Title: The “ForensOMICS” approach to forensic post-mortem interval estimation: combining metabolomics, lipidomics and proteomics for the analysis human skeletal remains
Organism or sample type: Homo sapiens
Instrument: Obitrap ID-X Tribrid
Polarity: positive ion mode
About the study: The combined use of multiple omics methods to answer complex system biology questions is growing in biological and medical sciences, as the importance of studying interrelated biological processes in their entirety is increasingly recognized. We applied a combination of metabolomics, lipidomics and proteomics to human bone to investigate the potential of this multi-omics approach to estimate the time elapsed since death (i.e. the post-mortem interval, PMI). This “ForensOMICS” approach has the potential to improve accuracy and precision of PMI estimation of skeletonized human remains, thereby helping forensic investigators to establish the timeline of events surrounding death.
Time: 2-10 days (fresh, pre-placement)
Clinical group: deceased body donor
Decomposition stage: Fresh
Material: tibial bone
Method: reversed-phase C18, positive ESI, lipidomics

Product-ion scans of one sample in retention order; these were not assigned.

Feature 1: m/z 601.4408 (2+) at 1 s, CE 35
W (≤ 10 %): 115.4005 121.7587 126.6241 128.0672 133.1853 136.7131 138.2768 138.7797 144.3024 156.9743 179.5157 226.8140 240.5372 469.3592 574.0531 711.5454 1147.3962 | M (10–30 %): 133.0860 177.1128 416.2581 417.2621 | VS (> 70 %): 173.4628

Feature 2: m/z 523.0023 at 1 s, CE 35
S (30–70 %): 84.8710 244.1249 271.2849 367.8019 | VS (> 70 %): 89.0597

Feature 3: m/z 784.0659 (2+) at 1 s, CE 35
W (≤ 10 %): 133.0859 140.2713 147.5531 172.0929 185.1198 207.6240 220.6701 249.6112 347.9241 401.3035 511.6129 540.5691 952.3647 1339.1873 | M (10–30 %): 173.4670 1522.0352 | VS (> 70 %): 173.4576

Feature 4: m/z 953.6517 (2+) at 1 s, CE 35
W (≤ 10 %): 166.1742 177.5991 195.2309 216.4045 236.5926 244.7446 285.6202 296.0197 369.8465 493.9224 499.8492 538.1375 732.8367 759.7574 795.1151 838.8522 919.9268 938.1339 1091.5691 1233.7800 | VS (> 70 %): 173.4583

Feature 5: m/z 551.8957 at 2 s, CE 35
S (30–70 %): 98.9217 118.8998 158.1205 213.8364 | VS (> 70 %): 89.0596

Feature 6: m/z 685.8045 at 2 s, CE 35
S (30–70 %): 133.0859 149.0791 160.9601 207.0385 291.6821 318.2961 354.4164 677.4531 | VS (> 70 %): 89.0599

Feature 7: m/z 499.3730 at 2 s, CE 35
S (30–70 %): 82.1077 103.9289 111.1498 164.9207 180.9041 256.8625 294.8791 | VS (> 70 %): 133.0859 362.8663

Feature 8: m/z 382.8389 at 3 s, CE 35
W (≤ 10 %): 76.0333 94.8561 104.9707 131.1611 132.8847 146.9811 152.8175 201.0574 210.7931 263.2471 | M (10–30 %): 115.0756 284.8700 | VS (> 70 %): 164.9206

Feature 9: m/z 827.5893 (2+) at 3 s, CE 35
W (≤ 10 %): 136.6786 137.9264 147.8124 148.9039 153.3132 155.7960 186.0822 199.3224 207.0991 569.8323 667.1282 668.6937 | M (10–30 %): 722.4000 | VS (> 70 %): 173.4590

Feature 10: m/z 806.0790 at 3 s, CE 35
S (30–70 %): 99.0857 105.9375 146.9603 186.2060 241.2152 248.2010 639.0006 713.2496 | VS (> 70 %): 89.0597 133.0858 367.3774 589.8745

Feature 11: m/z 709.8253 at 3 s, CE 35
M (10–30 %): 85.0628 106.0612 150.0101 189.1833 281.3000 291.8184 359.1165 422.0672 560.5553 | S (30–70 %): 177.1136 496.2717 664.4624 | VS (> 70 %): 89.0604 133.0869

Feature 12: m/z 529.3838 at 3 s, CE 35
S (30–70 %): 73.0162 296.8033 333.2527 | VS (> 70 %): 89.0598 405.0006 432.3594

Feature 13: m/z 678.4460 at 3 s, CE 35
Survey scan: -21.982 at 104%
S (30–70 %): 84.9260 253.8189 268.7464 402.3244 555.4458 | VS (> 70 %): 212.7517 315.6858 678.4443

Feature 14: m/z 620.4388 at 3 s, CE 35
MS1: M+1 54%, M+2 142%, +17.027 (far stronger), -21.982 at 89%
M (10–30 %): 133.0861 165.0907 177.1126 277.2166 279.0800 361.7283 449.2913 565.4111 | S (30–70 %): 89.0597 603.4119 | VS (> 70 %): 620.4436

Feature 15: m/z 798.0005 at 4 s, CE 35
S (30–70 %): 89.0598 107.8950 159.9887 | VS (> 70 %): 133.0859 163.2122 240.8315 241.9504 270.1289 372.4020 473.0066 492.9254 526.5963 641.2801 642.7199

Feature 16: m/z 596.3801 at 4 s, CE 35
S (30–70 %): 87.0332 92.0426 106.9942 266.2729 | VS (> 70 %): 89.0598

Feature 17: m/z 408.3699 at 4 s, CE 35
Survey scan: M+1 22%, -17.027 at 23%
S (30–70 %): 71.0057 89.0596 90.8699 137.8952 196.1259 242.2197 284.3429 297.2090 | VS (> 70 %): 195.1229

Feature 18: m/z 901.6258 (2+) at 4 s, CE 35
W (≤ 10 %): 168.9372 173.3370 205.0822 213.3609 248.2457 249.4952 301.1035 407.4935 592.8364 932.4204 1259.4395 | VS (> 70 %): 173.4602

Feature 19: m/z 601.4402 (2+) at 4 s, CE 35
M (10–30 %): 147.3383 147.3775 151.4826 164.9206 171.5616 178.1157 185.3671 186.1369 199.1256 253.7224 262.0140 307.4355 424.1745 603.4138 632.8605 | S (30–70 %): 147.3475 147.3667 177.1129 | VS (> 70 %): 133.0860 147.3574 173.4552 173.4650

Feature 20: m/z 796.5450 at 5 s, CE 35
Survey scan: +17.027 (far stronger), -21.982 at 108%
M (10–30 %): 89.0596 89.9500 91.9713 106.0896 118.0413 139.8886 188.0349 399.9406 568.3962 | S (30–70 %): 259.8500 346.3485 | VS (> 70 %): 796.5451

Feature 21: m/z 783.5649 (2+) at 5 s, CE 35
M (10–30 %): 133.0859 150.2991 158.7125 163.1420 173.4908 195.1751 238.9886 243.0694 250.6777 405.7122 618.1675 725.0636 842.9376 | S (30–70 %): 540.5258 1505.6278 1522.0564 | VS (> 70 %): 173.4561 173.4655

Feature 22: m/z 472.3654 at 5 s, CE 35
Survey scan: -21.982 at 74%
S (30–70 %): 133.0861 136.8785 163.0474 375.7494 432.8530 | VS (> 70 %): 472.3649

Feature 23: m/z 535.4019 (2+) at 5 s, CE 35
W (≤ 10 %): 129.0139 138.8735 145.7294 150.3171 152.0169 156.3206 160.7668 162.3045 163.1730 169.3612 169.6028 170.9339 182.3380 212.9083 | M (10–30 %): 177.1124 193.2617 194.4862 213.3491 221.1004 377.3394 | S (30–70 %): 133.0859 | VS (> 70 %): 173.4593

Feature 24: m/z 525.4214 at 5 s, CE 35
S (30–70 %): 73.0286 107.9529 116.9335 119.1269 209.0979 231.9039 260.0921 275.8378 324.1863 364.8120 | VS (> 70 %): 89.0597 133.0861 164.9209 306.8526

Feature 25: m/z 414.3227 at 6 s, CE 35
S (30–70 %): 76.9062 81.9467 197.0894 238.9942 330.8856 343.0211 374.1107 | VS (> 70 %): 165.0916 271.1552

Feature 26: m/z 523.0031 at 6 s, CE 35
S (30–70 %): 270.0963 336.0788 440.8674 469.1257 520.4028 | VS (> 70 %): 89.0597

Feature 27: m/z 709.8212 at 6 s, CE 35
S (30–70 %): 87.0445 486.4633 486.8778 496.2733 586.2657 603.3270 608.3988 634.0615 | VS (> 70 %): 89.0602 133.0870 664.4644

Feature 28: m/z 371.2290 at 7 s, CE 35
S (30–70 %): 169.0890 215.8460 238.1217 258.7883 355.3888 | VS (> 70 %): 89.0597 129.0548 268.2643

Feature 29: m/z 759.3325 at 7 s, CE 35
S (30–70 %): 94.9760 112.1304 | VS (> 70 %): 141.9901 227.0472 243.8162 304.7924 389.7146 424.7568 452.4369 455.0860

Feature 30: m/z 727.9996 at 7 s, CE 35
VS (> 70 %): 168.7932 202.9760 317.1030 552.2684 692.2441 703.1010 706.1572

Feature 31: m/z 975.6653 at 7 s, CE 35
S (30–70 %): 103.9095 107.0800 126.9198 128.1418 152.1671 | VS (> 70 %): 123.9759 142.1459 149.0107 152.9484 160.9919 182.9405 185.9843 358.0976 845.9683 876.8765

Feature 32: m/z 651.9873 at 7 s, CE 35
M (10–30 %): 80.0547 87.8731 104.9008 136.9852 174.0997 233.8175 303.7142 333.2556 610.9949 636.0207 | S (30–70 %): 87.0440 177.1120 | VS (> 70 %): 89.0597 133.0860

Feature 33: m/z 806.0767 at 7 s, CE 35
S (30–70 %): 121.0305 263.9215 290.7353 293.2090 326.9371 389.9554 420.8058 584.8417 619.9267 | VS (> 70 %): 89.0597 133.0860 643.0222 651.1083

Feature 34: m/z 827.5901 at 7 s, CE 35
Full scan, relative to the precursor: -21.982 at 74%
W (≤ 10 %): 89.0598 95.1899 100.0257 101.1598 112.7568 140.4273 141.5093 170.4526 170.7095 228.6292 238.0132 | M (10–30 %): 152.8016 173.4668 455.5771 | VS (> 70 %): 173.4578

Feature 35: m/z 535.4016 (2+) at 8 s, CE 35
W (≤ 10 %): 130.4500 134.6380 144.7151 165.1136 166.3287 167.7124 176.3637 183.0584 202.9620 204.1471 210.9232 266.7414 281.6691 329.5816 332.7178 332.9694 350.8371 513.9634 949.6122 | M (10–30 %): 133.0860 177.1123 | VS (> 70 %): 173.4593

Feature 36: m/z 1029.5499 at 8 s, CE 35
S (30–70 %): 103.9823 116.0452 | VS (> 70 %): 158.0022 170.0880 231.7339 264.9646 610.3961 745.7782

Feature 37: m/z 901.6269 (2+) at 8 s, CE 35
W (≤ 10 %): 183.5241 205.6783 207.1428 208.9649 286.3463 325.7972 352.6782 554.8577 603.5319 620.8667 869.9512 984.4799 | VS (> 70 %): 173.4608

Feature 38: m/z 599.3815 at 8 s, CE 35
M (10–30 %): 94.1201 371.2296 | S (30–70 %): 133.0863 | VS (> 70 %): 89.0597

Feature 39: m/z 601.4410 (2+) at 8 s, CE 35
W (≤ 10 %): 113.9895 | M (10–30 %): 134.0894 138.6173 147.3367 147.3470 147.3671 147.3767 147.4749 147.8086 170.3120 190.4486 228.2401 346.8287 417.2613 508.0040 529.9980 577.1706 | S (30–70 %): 133.0860 147.3564 177.1124 | VS (> 70 %): 173.4618

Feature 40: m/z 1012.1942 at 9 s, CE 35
S (30–70 %): 106.1426 | VS (> 70 %): 176.0643 217.0087 220.1064 271.2130 411.4207 463.3065 542.5149 934.1328

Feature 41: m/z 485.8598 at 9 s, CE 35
S (30–70 %): 73.9044 123.1364 127.9165 395.7394 432.7198 | VS (> 70 %): 89.0598 133.0861

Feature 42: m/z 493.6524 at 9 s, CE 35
S (30–70 %): 490.9651 | VS (> 70 %): 89.0598 133.0858

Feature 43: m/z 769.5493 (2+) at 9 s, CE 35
W (≤ 10 %): 140.3170 160.4275 178.0083 199.1251 205.0211 208.2075 220.2049 231.8925 234.5165 324.1247 327.1997 336.4803 374.6842 424.2776 502.5066 1471.6641 | M (10–30 %): 177.1125 221.1388 341.3424 769.5510 | S (30–70 %): 133.0860 | VS (> 70 %): 173.4593

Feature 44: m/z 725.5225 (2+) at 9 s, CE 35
W (≤ 10 %): 147.0471 155.5310 155.5634 172.6713 173.7217 179.6468 221.2066 225.1479 365.0041 398.3824 417.0165 530.1097 614.4461 659.6865 918.9399 968.0838 990.9057 1362.7609 | M (10–30 %): 133.0860 177.1121 384.6374 | VS (> 70 %): 173.4617

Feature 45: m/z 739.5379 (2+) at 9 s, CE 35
W (≤ 10 %): 131.1819 131.4100 166.4229 174.7330 196.7001 249.5498 252.3869 306.8263 444.9311 490.4278 900.9297 | M (10–30 %): 133.0861 173.4675 1048.1973 1434.0160 | VS (> 70 %): 173.4581

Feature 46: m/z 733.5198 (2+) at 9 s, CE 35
W (≤ 10 %): 127.7924 127.9700 128.8959 129.3418 132.9917 134.0891 209.0986 233.9198 342.5578 654.6498 1053.7750 1287.4983 | M (10–30 %): 133.0860 177.1126 | VS (> 70 %): 173.4617

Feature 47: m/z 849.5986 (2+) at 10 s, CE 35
M (10–30 %): 147.2918 147.3369 147.3460 147.3657 186.6081 189.8530 216.9633 252.3602 316.0351 343.5523 392.3767 413.8874 543.0652 710.1315 828.4004 936.8566 1063.6117 1277.5254 | S (30–70 %): 147.3562 | VS (> 70 %): 173.4624

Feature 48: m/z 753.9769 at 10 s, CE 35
S (30–70 %): 115.0442 302.3104 | VS (> 70 %): 89.0597 133.0859 324.7755 330.9491 339.9052 544.1988 592.8887 602.9132

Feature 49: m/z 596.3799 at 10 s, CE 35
S (30–70 %): 75.0939 | VS (> 70 %): 88.9535 89.0598 105.9193 556.7836

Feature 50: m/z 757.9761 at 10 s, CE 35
S (30–70 %): 108.0879 | VS (> 70 %): 168.9642 176.9018 182.9796 183.9505 183.9600 193.9281 222.1317 341.2449 517.7214

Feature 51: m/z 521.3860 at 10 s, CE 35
S (30–70 %): 70.0683 81.0419 93.0750 397.8281 413.4318 442.2287 | VS (> 70 %): 89.0597 133.0860

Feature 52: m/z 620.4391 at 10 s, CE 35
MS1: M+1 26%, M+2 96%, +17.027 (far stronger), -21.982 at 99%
M (10–30 %): 86.0119 89.0596 133.0859 147.0809 450.0579 | S (30–70 %): 233.1902 277.2170 603.4120 | VS (> 70 %): 620.4421

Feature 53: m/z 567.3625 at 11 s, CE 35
M (10–30 %): 73.0758 | S (30–70 %): 133.0862 164.9210 367.0859 367.9649 408.0997 500.2199 | VS (> 70 %): 89.0598

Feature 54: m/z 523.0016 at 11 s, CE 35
S (30–70 %): 74.0714 152.0877 246.0382 357.2741 379.3812 457.6990 | VS (> 70 %): 89.0598 133.0863

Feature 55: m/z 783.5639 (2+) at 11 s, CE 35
M (10–30 %): 147.3303 147.3406 147.3698 147.3783 147.3895 147.3973 165.4051 166.4962 197.6342 202.8028 207.2981 243.3209 319.2012 369.9760 572.3810 625.4669 | S (30–70 %): 147.3500 147.3596 173.4664 | VS (> 70 %): 173.4572

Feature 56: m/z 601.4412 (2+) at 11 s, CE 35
W (≤ 10 %): 113.1388 118.2291 122.7784 127.2799 129.5677 134.0894 136.4913 139.8915 177.1125 182.2794 199.1261 236.3272 263.8548 353.2144 354.6508 | M (10–30 %): 273.3515 368.4725 659.9152 1014.3152 | S (30–70 %): 133.0860 173.4544 | VS (> 70 %): 173.4639

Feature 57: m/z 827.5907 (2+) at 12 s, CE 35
W (≤ 10 %): 158.3389 159.0965 180.3074 197.0403 200.7679 236.3661 282.5395 318.0834 494.0750 599.5154 1493.1996 | M (10–30 %): 173.4530 1345.4338 | VS (> 70 %): 173.4625

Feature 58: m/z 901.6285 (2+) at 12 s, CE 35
W (≤ 10 %): 149.4630 192.2917 199.3213 236.0953 256.3149 287.4793 310.8035 331.6131 737.5689 | M (10–30 %): 173.4541 259.8608 265.2685 279.2591 398.4799 414.1936 519.8262 1038.3531 1453.4062 1514.2255 1606.2317 1745.1689 | VS (> 70 %): 173.4632

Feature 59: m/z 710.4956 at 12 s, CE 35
S (30–70 %): 143.9525 | VS (> 70 %): 85.0463 86.9212 87.0445 122.0806 164.9220 171.9562 301.9449 308.0145 345.9667 347.2936 356.3756 360.7943 382.7667 385.9309 475.3452 555.7889 592.3180 677.1882

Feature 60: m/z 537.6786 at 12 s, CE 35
S (30–70 %): 77.9150 133.0866 136.9229 221.1393 | VS (> 70 %): 89.0597
